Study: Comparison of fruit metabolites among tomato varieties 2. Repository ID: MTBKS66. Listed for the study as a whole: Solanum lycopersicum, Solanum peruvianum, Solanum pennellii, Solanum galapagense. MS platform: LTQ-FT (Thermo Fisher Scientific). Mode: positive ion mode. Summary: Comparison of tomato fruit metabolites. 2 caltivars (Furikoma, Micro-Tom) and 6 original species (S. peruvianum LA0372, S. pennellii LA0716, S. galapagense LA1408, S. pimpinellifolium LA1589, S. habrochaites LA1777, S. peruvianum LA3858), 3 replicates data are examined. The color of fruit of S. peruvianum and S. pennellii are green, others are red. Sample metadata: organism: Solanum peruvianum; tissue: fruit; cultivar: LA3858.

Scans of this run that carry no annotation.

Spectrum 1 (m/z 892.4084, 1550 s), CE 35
368.1732; I=18
493.6573; I=12
564.1631; I=12
614.7747; I=37
681.9971; I=14
692.3720; I=63
698.6664; I=14
737.3495; I=19
739.1569; I=25
753.2080; I=12
761.2906; I=88
762.8212; I=39
771.5956; I=34
791.8170; I=42
802.2558; I=44
817.4738; I=64
825.4734; I=12
832.8393; I=15
838.4844; I=15
869.8370; I=100
873.3459; I=87
874.0126; I=28

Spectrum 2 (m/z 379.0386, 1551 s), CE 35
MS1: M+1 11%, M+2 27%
309.9861; I=29
311.0393; I=100

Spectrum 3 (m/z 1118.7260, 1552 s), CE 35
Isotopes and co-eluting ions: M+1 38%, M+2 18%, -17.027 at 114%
596.2565; I=67
627.4214; I=46
675.8190; I=18
803.3904; I=57
827.2688; I=25
840.3403; I=40
873.2186; I=20
874.4128; I=23
939.4652; I=16
1083.0350; I=20
1100.6329; I=100

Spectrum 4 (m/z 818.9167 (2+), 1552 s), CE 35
665.8018; I=7
679.9990; I=49
680.9831; I=7
722.3474; I=12
736.2813; I=41
737.0422; I=36
744.5392; I=19
777.7531; I=30
778.5421; I=42
786.6018; I=100
787.5627; I=7
800.8331; I=11
801.4503; I=11
802.1563; I=9
808.4507; I=7
809.5715; I=8
994.3780; I=11
1065.4692; I=17
1066.5461; I=10
1164.5503; I=38
1165.5503; I=23
1221.4702; I=12

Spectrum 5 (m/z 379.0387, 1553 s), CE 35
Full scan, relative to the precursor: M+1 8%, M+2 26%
309.9592; I=33
310.9590; I=100

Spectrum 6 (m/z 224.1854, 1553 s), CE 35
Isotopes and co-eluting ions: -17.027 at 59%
154.1357; I=4
161.9812; I=3
168.1724; I=4
186.9627; I=3
196.0609; I=11
197.0115; I=8
207.0913; I=100
208.1939; I=19
208.9271; I=5

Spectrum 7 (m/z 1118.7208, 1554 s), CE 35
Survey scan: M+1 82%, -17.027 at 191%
524.8932; I=28
529.2648; I=12
719.7455; I=17
795.6770; I=42
840.6775; I=37
930.6914; I=61
939.1542; I=100
1035.4243; I=26
1100.6426; I=79

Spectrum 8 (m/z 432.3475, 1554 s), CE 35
273.3000; I=4
351.2046; I=4
369.1279; I=6
397.0751; I=4
414.3600; I=100
415.2986; I=10

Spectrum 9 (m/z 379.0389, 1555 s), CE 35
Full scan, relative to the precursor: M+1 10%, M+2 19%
309.9749; I=30
310.9714; I=100

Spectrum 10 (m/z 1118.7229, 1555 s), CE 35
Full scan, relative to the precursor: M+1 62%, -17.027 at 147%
345.8617; I=52
646.6080; I=100
650.2630; I=20
939.8229; I=30
1060.4067; I=59

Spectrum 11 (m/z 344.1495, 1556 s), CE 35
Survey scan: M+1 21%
145.0681; I=7
175.1195; I=4
177.1195; I=100
207.1044; I=61
276.0798; I=4

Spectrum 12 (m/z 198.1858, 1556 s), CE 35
79.0859; I=26
81.0919; I=56
82.0036; I=3
83.0630; I=100
84.0426; I=5
85.0924; I=12
90.9725; I=5
95.1188; I=42
99.0275; I=4
100.0981; I=28
111.1261; I=35
121.0844; I=57
125.1214; I=17
135.1293; I=12
163.1997; I=14
180.1754; I=28
181.1623; I=7
188.9341; I=3
